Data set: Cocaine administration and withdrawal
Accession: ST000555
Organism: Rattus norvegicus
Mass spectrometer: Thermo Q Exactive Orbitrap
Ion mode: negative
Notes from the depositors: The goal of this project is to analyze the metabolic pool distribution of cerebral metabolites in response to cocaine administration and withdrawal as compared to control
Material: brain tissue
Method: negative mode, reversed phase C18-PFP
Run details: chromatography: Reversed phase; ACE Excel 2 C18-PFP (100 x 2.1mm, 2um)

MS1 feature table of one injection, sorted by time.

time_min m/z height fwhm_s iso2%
5.10 485.3 6.2e3 5 -
5.10 265.2 2.5e4 2 -
5.10 167.0 1.3e4 7 -
5.10 245.2 1.0e4 3 -
5.10 913.3 7.1e3 4 -
5.10 367.3 6.8e3 5 -
5.10 645.7 5.5e3 3 -
5.11 315.1 3.6e4 3 -
5.11 430.3 1.3e4 2 -
5.11 487.2 1.0e4 1 -
5.11 842.9 9.6e3 3 -
5.11 609.4 8.2e3 10 -
5.12 301.1 2.9e4 2 -
5.12 432.2 1.0e4 3 -
5.12 377.2 9.7e3 4 -
5.12 777.3 7.6e3 2 -
5.12 442.7 6.3e3 5 -
5.12 549.4 5.5e3 8 -
5.12 679.4 1.6e4 1 -
5.12 463.4 1.6e4 3 -
5.12 908.5 1.1e4 3 -
5.12 884.5 9.5e3 2 -
5.12 421.3 7.4e3 8 -
5.12 739.0 7.3e3 3 -
5.12 266.5 6.7e3 2 -
5.12 744.7 6.4e3 2 -
5.12 725.0 5.6e3 7 -
5.13 329.3 1.8e4 2 -
5.13 229.0 1.6e4 7 -
5.13 789.0 1.4e4 2 -
5.13 975.3 1.3e4 3 -
5.13 829.9 1.2e4 5 -
5.13 703.1 1.1e4 2 -
5.13 949.2 1.0e4 4 -
5.13 897.2 7.6e3 4 -
5.13 439.3 6.0e3 2 -
5.13 809.4 6.0e3 5 -
5.13 708.6 5.8e3 5 -
5.13 825.2 5.8e3 6 -
5.14 679.2 3.9e4 2 -
5.14 337.3 3.8e4 2 -
5.14 290.2 3.8e4 2 -
5.14 951.2 1.7e4 2 -
5.14 417.2 1.6e4 3 -
5.14 973.2 1.5e4 2 -
5.14 740.5 1.5e4 4 -
5.14 400.3 1.5e4 2 -
5.14 498.4 1.4e4 4 -
5.14 701.1 1.4e4 3 -
5.14 611.3 9.3e3 3 -
5.14 362.3 8.7e3 3 -
5.14 869.3 8.4e3 1 -
5.14 207.0 8.3e3 2 -
5.14 722.1 8.2e3 4 -
5.14 718.3 7.7e3 3 -
5.14 841.4 6.9e3 3 -
5.14 376.2 6.0e3 7 -
5.14 861.9 5.4e3 6 -
5.14 493.1 1.4e4 2 -
5.14 449.4 1.4e4 4 -
5.14 416.1 8.3e3 3 -
5.14 373.3 6.4e3 9 -
5.15 457.3 3.7e4 2 -
5.15 458.4 2.2e4 2 -
5.15 448.4 2.0e4 3 -
5.15 235.2 1.5e4 2 -
5.15 305.2 1.3e4 4 -
5.15 304.4 1.1e4 2 -
5.15 512.7 8.4e3 2 -
5.15 513.5 8.3e3 2 -
5.15 614.4 7.9e3 2 -
5.15 236.2 7.8e3 2 -
5.15 727.3 6.7e3 4 -
5.15 416.3 6.2e3 11 -
5.15 899.6 5.9e3 6 -
5.15 585.4 5.9e3 3 -
5.15 526.2 5.8e3 3 -
5.15 715.1 5.5e3 2 -
5.16 319.3 3.7e4 4 -
5.16 402.1 2.6e4 2 -
5.16 475.0 2.3e4 2 -
5.16 916.6 1.7e4 2 -
5.16 476.1 1.5e4 2 -
5.16 447.4 1.2e4 6 -
5.16 115.0 1.2e4 74 -
5.16 518.4 9.3e3 2 -
5.16 460.5 8.6e3 4 -
5.16 930.4 8.2e3 4 -
5.16 712.9 6.2e3 4 -
5.16 871.7 5.9e3 2 -
5.16 580.9 5.8e3 5 -
5.16 995.2 5.4e3 4 -
5.16 250.6 2.3e4 2 -
5.16 931.4 1.6e4 3 -
5.16 407.1 1.4e4 1 -
5.16 758.3 1.4e4 1 -
5.16 113.0 1.4e4 4 -
5.16 842.5 1.2e4 3 -
5.16 814.4 1.2e4 1 -
5.16 961.0 1.1e4 4 -
5.16 769.2 9.8e3 5 -
5.16 765.6 9.8e3 2 -
5.16 530.3 9.0e3 5 -
5.16 686.2 9.0e3 1 -
5.16 87.0 8.8e3 7 -
5.16 762.9 7.6e3 3 -
5.16 158.2 7.4e3 2 -
5.16 919.5 7.3e3 3 -
5.16 538.5 7.3e3 6 -
5.16 486.6 7.1e3 2 -
5.16 675.4 6.3e3 6 -
5.16 540.8 6.3e3 2 -
5.16 759.9 6.3e3 5 -
5.16 655.2 6.2e3 3 -
5.17 965.3 3.9e4 2 -
5.17 203.2 2.7e4 1 -
5.17 292.4 1.7e4 3 -
5.17 650.5 1.3e4 3 -
5.17 381.3 1.2e4 4 -
5.17 717.7 1.1e4 4 -
5.17 529.4 1.0e4 3 -
5.17 422.2 1.0e4 2 -
5.17 150.9 9.6e3 2 -
5.17 442.1 9.6e3 2 -
5.17 789.5 9.2e3 6 -
5.17 161.0 9.2e3 7 -
5.17 804.0 8.7e3 2 -
5.17 517.6 7.6e3 6 -
5.17 138.0 5.8e3 4 -
5.17 780.9 5.7e3 3 -
5.17 543.5 5.5e3 4 -
5.18 766.5 1.9e4 2 -
5.18 363.0 1.8e4 3 -
5.18 767.5 1.7e4 2 -
5.18 384.9 1.2e4 2 -
5.18 851.2 8.7e3 5 -
5.18 874.1 8.7e3 7 -
5.18 263.2 2.7e4 2 -
5.18 705.2 2.6e4 2 -
5.18 900.8 2.2e4 3 -
5.18 726.9 1.3e4 2 -
5.18 427.3 1.2e4 4 -
5.18 646.6 1.2e4 9 -
5.18 811.0 1.2e4 2 -
5.18 770.0 8.3e3 3 -
5.18 406.5 7.6e3 6 -
5.18 921.3 7.3e3 4 -
5.18 483.2 7.3e3 7 -
5.18 508.6 7.1e3 7 -
5.18 367.3 6.9e3 2 -
5.19 359.2 2.5e4 2 -
5.19 867.8 1.7e4 2 -
5.19 649.0 1.5e4 4 -
5.19 913.8 1.4e4 2 -
5.19 741.5 1.0e4 4 -
5.19 390.3 1.0e4 2 -
5.19 435.2 9.8e3 4 -
5.19 751.7 9.8e3 3 -
5.19 388.3 9.2e3 2 -
5.19 645.6 8.0e3 2 -
5.19 947.6 7.6e3 4 -
5.19 480.4 7.2e3 4 -
5.19 843.7 7.0e3 3 -
5.19 760.4 6.0e3 3 -
5.19 631.3 5.7e3 3 -
5.19 386.2 5.5e3 2 -
5.20 446.3 2.6e4 2 -
5.20 291.3 2.2e4 2 -
5.20 370.3 1.9e4 2 -
5.20 401.2 1.1e4 2 -
5.20 771.2 9.6e3 2 -
5.20 329.3 8.2e3 5 -
5.20 418.3 7.3e3 8 -
5.20 770.5 6.2e3 5 -
5.20 649.6 5.5e3 3 -
5.20 782.5 5.4e3 3 -
5.20 562.8 2.8e4 1 -
5.20 267.2 2.1e4 3 -
5.20 899.9 1.4e4 3 -
5.20 793.5 1.2e4 2 -
5.20 712.5 1.0e4 3 -
5.20 905.4 1.0e4 2 -
5.20 355.1 9.8e3 3 -
5.20 565.3 8.5e3 7 -
5.20 389.3 8.4e3 2 -
5.20 805.4 7.8e3 2 -
5.20 438.1 6.1e3 2 -
5.21 541.3 1.9e4 2 -
5.21 185.1 1.4e4 3 -
5.21 195.2 1.0e4 2 -
5.21 879.0 9.1e3 4 -
5.21 921.9 9.1e3 2 -
5.21 411.4 8.0e3 4 -
5.21 395.3 7.8e3 4 -
5.21 490.1 7.4e3 4 -
5.21 209.1 5.6e3 6 -
5.22 952.5 2.7e4 2 -
5.22 403.3 2.6e4 3 -
5.22 91.0 2.1e4 3 -
5.22 340.4 1.6e4 7 -
5.22 358.2 1.4e4 3 -
5.22 843.0 1.2e4 3 -
5.22 861.2 1.1e4 4 -
5.22 783.2 1.1e4 2 -
5.22 371.3 1.1e4 8 -
5.22 880.0 1.1e4 2 -
5.22 167.0 1.1e4 3 -
5.22 410.5 1.1e4 7 -
5.22 802.3 9.4e3 3 -
5.22 306.3 9.3e3 3 -
5.22 829.3 9.0e3 2 -
5.22 814.3 8.0e3 2 -
5.22 776.3 7.7e3 5 -
5.22 513.3 6.4e3 4 -
5.22 198.2 6.2e3 2 -
5.22 597.0 6.1e3 2 -
5.22 314.3 5.8e3 4 -
5.22 381.0 4.0e4 2 -
5.22 339.4 3.1e4 6 -
5.22 718.6 1.9e4 6 -
5.22 327.2 1.7e4 2 -
5.22 457.5 1.7e4 2 -
5.22 835.6 1.3e4 2 -
5.22 913.1 1.2e4 4 -
5.22 478.4 1.2e4 3 -
5.22 451.4 1.2e4 4 -
5.22 425.4 1.1e4 2 -
5.22 189.0 1.1e4 5 -
5.22 774.7 1.1e4 3 -
5.22 348.3 9.6e3 2 -
5.22 883.9 8.8e3 4 -
5.22 644.0 7.8e3 4 -
5.22 974.0 7.4e3 1 -
5.23 357.0 2.5e4 3 -
5.23 415.2 2.5e4 3 -
5.23 685.3 2.2e4 2 -
5.23 944.7 2.0e4 4 -
5.23 707.4 1.5e4 2 -
5.23 653.2 1.4e4 2 -
5.23 820.9 1.4e4 2 -
5.23 407.4 1.2e4 3 -
5.23 930.3 1.2e4 2 -
5.23 973.5 1.2e4 2 -
5.23 703.3 9.9e3 4 -
5.23 790.4 9.4e3 8 -
5.23 753.0 8.9e3 6 -
5.23 181.1 8.2e3 3 -
5.24 800.0 3.2e4 4 -
5.24 435.3 2.3e4 3 -
5.24 442.4 2.0e4 3 -
5.24 356.3 1.5e4 5 -
5.24 546.2 1.4e4 3 -
5.24 440.3 1.4e4 3 -
5.24 758.5 1.3e4 3 -
5.24 840.1 1.3e4 4 -
5.24 315.2 1.2e4 5 -
5.24 916.3 1.2e4 3 -
5.24 472.5 1.2e4 5 -
5.24 584.3 1.2e4 4 -
5.24 954.8 1.1e4 3 -
5.24 488.3 1.1e4 2 -
5.24 884.6 1.0e4 4 -
5.24 866.5 1.0e4 4 -
5.24 243.2 9.6e3 4 -
5.24 775.3 9.1e3 6 -
5.24 680.7 9.1e3 7 -
5.24 779.4 8.9e3 4 -
5.24 734.2 8.0e3 3 -
5.24 864.9 7.9e3 4 -
5.24 928.1 7.9e3 4 -
5.24 805.1 7.3e3 2 -
5.24 886.5 6.0e3 5 -
5.24 441.3 3.9e4 2 -
5.24 952.2 3.1e4 4 -
5.24 413.2 2.1e4 3 -
5.24 326.0 2.0e4 2 -
5.24 580.9 1.9e4 3 -
5.24 259.0 1.8e4 2 -
5.24 633.0 1.8e4 3 -
5.24 780.5 1.7e4 3 -
5.24 361.5 1.4e4 2 -
5.24 93.0 1.4e4 3 -
5.24 658.3 1.3e4 3 -
5.24 547.5 1.3e4 3 -
5.24 882.4 1.2e4 4 -
5.24 485.3 1.1e4 6 -
5.24 197.1 1.1e4 2 -
5.24 467.5 1.1e4 3 -
5.24 808.4 1.1e4 6 -
5.24 459.2 1.1e4 3 -
5.24 377.3 1.0e4 3 -
5.24 719.7 1.0e4 5 -
5.24 431.2 9.5e3 4 -
5.24 978.9 9.1e3 3 -
5.24 673.1 8.4e3 3 -
5.24 123.0 7.4e3 8 -
5.24 714.3 7.3e3 3 -
5.24 695.2 6.9e3 5 -
5.24 966.6 6.9e3 6 -
5.24 526.3 6.6e3 4 -
5.24 366.2 6.5e3 5 -
5.24 968.1 5.5e3 3 -
5.25 438.7 3.3e4 2 -
5.25 321.3 3.2e4 2 -
5.25 448.8 2.7e4 1 -
5.25 950.2 2.7e4 4 -
5.25 951.6 2.4e4 3 -
5.25 913.4 2.2e4 3 -
5.25 629.4 2.1e4 2 -
5.25 842.1 1.7e4 4 -
5.25 995.5 1.7e4 2 -
5.25 416.2 1.5e4 3 -
5.25 763.1 1.3e4 3 -
5.25 625.4 1.0e4 3 -
5.25 515.4 1.0e4 3 -
5.25 608.5 9.1e3 4 -
5.25 742.0 9.0e3 5 -
5.25 934.2 8.7e3 3 -
5.25 943.8 8.3e3 3 -
5.25 932.1 8.3e3 4 -
5.25 378.4 8.2e3 5 -
5.25 554.5 8.2e3 3 -
5.25 739.9 7.2e3 5 -
5.25 969.0 7.0e3 4 -
5.25 908.0 5.7e3 4 -
5.26 830.2 3.7e4 4 -
5.26 427.1 2.5e4 3 -
5.26 446.5 2.0e4 2 -
5.26 962.5 1.7e4 3 -
5.26 341.2 1.6e4 3 -
5.26 564.3 1.2e4 5 -
5.26 809.6 1.1e4 6 -
5.26 405.2 1.1e4 5 -
5.26 925.8 1.0e4 4 -
5.26 414.6 9.5e3 2 -
5.26 392.7 8.2e3 4 -
5.26 679.2 7.7e3 2 -
5.26 772.3 6.4e3 6 -
5.26 850.5 6.1e3 3 -
5.26 819.3 6.0e3 3 -
5.26 815.7 2.9e4 3 -
5.26 567.4 2.4e4 2 -
5.26 383.2 1.9e4 3 -
5.26 605.3 1.5e4 4 -
5.26 564.8 1.4e4 2 -
5.26 729.2 1.2e4 2 -
5.26 787.2 8.8e3 3 -
5.26 863.9 7.7e3 3 -
5.26 942.4 7.1e3 3 -
5.26 845.3 6.6e3 5 -
5.26 700.2 5.8e3 3 -
5.27 359.3 3.3e4 2 -
5.27 550.6 2.7e4 2 -
5.27 309.2 2.6e4 4 -
5.27 800.5 1.3e4 4 -
5.27 630.4 1.3e4 2 -
5.27 777.7 8.5e3 6 -
5.27 823.5 8.3e3 2 -
5.27 945.5 7.9e3 3 -
5.27 328.3 7.3e3 6 -
5.27 465.3 6.9e3 3 -
5.27 389.2 6.4e3 3 -
5.28 541.6 1.5e4 3 -
5.28 642.3 1.5e4 2 -
5.28 349.2 1.1e4 4 -
5.28 477.3 9.4e3 3 -
5.28 862.8 8.5e3 4 -
5.28 453.3 8.5e3 2 -
5.28 625.1 8.4e3 2 -
5.28 97.0 7.5e3 3 -
5.28 715.5 7.4e3 4 -
5.28 169.2 6.9e3 2 -
5.28 374.0 6.7e3 2 -
5.28 489.3 6.6e3 8 -
5.28 287.3 4.1e4 2 -
5.28 269.3 4.0e4 2 -
5.28 829.9 3.5e4 2 -
5.28 639.2 3.3e4 2 -
5.28 890.2 3.1e4 6 -
5.28 382.9 2.0e4 3 -
5.28 848.3 1.9e4 2 -
5.28 334.4 1.3e4 4 -
5.28 487.3 1.3e4 3 -
5.28 697.1 1.1e4 2 -
5.28 456.6 1.0e4 2 -
5.28 145.0 1.0e4 2 -
5.28 242.3 9.3e3 3 -
5.28 683.6 9.1e3 2 -
5.29 904.4 3.5e4 3 -
5.29 542.3 3.4e4 2 -
5.29 372.6 2.8e4 2 -
5.29 930.1 2.2e4 1 -
5.29 490.7 2.1e4 2 -
5.29 270.3 1.8e4 1 -
5.29 284.3 1.6e4 2 -
5.29 396.4 1.5e4 4 -
5.29 956.5 1.5e4 2 -
5.29 676.3 1.4e4 2 -
5.29 677.5 1.1e4 2 -
5.29 113.0 8.4e3 5 -
